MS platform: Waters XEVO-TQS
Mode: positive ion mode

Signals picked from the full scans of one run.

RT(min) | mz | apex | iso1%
6.88 | 253.748 | 2.5e7 | -
6.88 | 254.132 | 2.4e7 | -
6.88 | 254.004 | 2.4e7 | -
6.88 | 279.361 | 2.3e7 | -
6.88 | 252.340 | 2.3e7 | -
6.88 | 254.068 | 2.3e7 | -
6.88 | 253.812 | 2.2e7 | -
6.88 | 253.876 | 2.2e7 | -
6.88 | 365.224 | 2.2e7 | -
6.88 | 253.684 | 2.1e7 | -
6.88 | 364.840 | 2.1e7 | -
6.88 | 365.161 | 2.0e7 | -
6.88 | 364.968 | 1.7e7 | -
6.88 | 279.489 | 1.5e7 | -
6.88 | 183.118 | 1.2e7 | -
6.88 | 182.990 | 1.2e7 | -
6.88 | 183.182 | 1.2e7 | -
6.88 | 327.320 | 1.2e7 | -
6.92 | 252.147 | 3.7e7 | -
6.92 | 279.041 | 3.3e7 | -
6.92 | 278.849 | 3.0e7 | -
6.92 | 278.657 | 2.4e7 | -
6.92 | 254.261 | 2.2e7 | -
6.92 | 253.620 | 2.1e7 | -
6.92 | 365.096 | 2.0e7 | -
6.92 | 254.197 | 2.0e7 | -
6.92 | 364.904 | 1.9e7 | -
6.92 | 364.712 | 1.7e7 | -
6.92 | 364.648 | 1.5e7 | -
6.92 | 326.743 | 1.3e7 | -
6.95 | 265.722 | 2.7e7 | -
6.95 | 145.977 | 2.5e7 | -
6.95 | 145.849 | 2.4e7 | -
6.95 | 265.658 | 2.4e7 | -
6.95 | 265.594 | 2.3e7 | -
7.09 | 674.072 | 8.5e7 | -
7.15 | 146.425 | 8.0e7 | -
7.15 | 147.386 | 7.9e7 | -
7.15 | 145.465 | 6.4e7 | -
7.15 | 144.376 | 4.4e7 | -
7.15 | 657.618 | 2.9e7 | -
7.19 | 657.554 | 3.5e7 | -
7.29 | 254.197 | 8.6e7 | -
7.29 | 254.261 | 7.9e7 | -
7.29 | 253.684 | 7.7e7 | -
7.29 | 253.556 | 7.3e7 | -
7.29 | 251.443 | 6.6e7 | -
7.29 | 363.432 | 5.2e7 | -
7.29 | 363.496 | 4.7e7 | -
7.32 | 658.579 | 6.3e7 | -
7.32 | 658.451 | 6.3e7 | -
7.32 | 658.387 | 6.2e7 | -
7.32 | 658.323 | 6.0e7 | -
7.32 | 658.515 | 6.0e7 | -
7.32 | 658.259 | 5.6e7 | -
7.32 | 658.131 | 5.4e7 | -
7.32 | 658.643 | 5.4e7 | -
7.32 | 658.195 | 5.1e7 | -
7.32 | 658.707 | 4.8e7 | -
7.32 | 658.003 | 4.7e7 | -
7.32 | 658.067 | 4.6e7 | -
7.32 | 657.939 | 4.6e7 | -
7.32 | 658.771 | 4.3e7 | -
7.32 | 423.809 | 4.1e7 | -
7.32 | 424.001 | 4.1e7 | -
7.32 | 424.065 | 4.0e7 | -
7.32 | 423.937 | 3.9e7 | -
7.32 | 658.963 | 3.9e7 | -
7.32 | 659.027 | 3.7e7 | -
7.32 | 659.091 | 3.4e7 | -
7.32 | 659.219 | 3.4e7 | -
7.32 | 659.155 | 3.3e7 | -
7.32 | 278.785 | 3.0e7 | -
7.36 | 614.405 | 6.2e7 | -
7.36 | 614.213 | 6.0e7 | -
7.36 | 614.469 | 5.9e7 | -
7.36 | 614.341 | 5.9e7 | -
7.36 | 614.277 | 5.7e7 | -
7.36 | 614.533 | 5.5e7 | -
7.36 | 614.085 | 4.9e7 | -
7.36 | 614.661 | 4.8e7 | -
7.36 | 614.149 | 4.7e7 | -
7.36 | 614.597 | 4.6e7 | -
7.36 | 658.835 | 4.1e7 | -
7.36 | 421.632 | 3.9e7 | -
7.36 | 658.899 | 3.8e7 | -
7.36 | 657.874 | 3.2e7 | -
7.36 | 278.849 | 3.2e7 | -
7.39 | 526.375 | 7.3e7 | -
7.39 | 526.247 | 7.0e7 | -
7.39 | 526.183 | 7.0e7 | -
7.39 | 526.311 | 6.9e7 | -
7.39 | 526.503 | 6.6e7 | -
7.39 | 526.439 | 6.4e7 | -
7.39 | 526.567 | 6.1e7 | -
7.39 | 526.119 | 6.1e7 | -
7.39 | 526.631 | 5.5e7 | -
7.39 | 526.055 | 5.4e7 | -
7.39 | 525.991 | 5.2e7 | -
7.39 | 482.135 | 4.8e7 | -
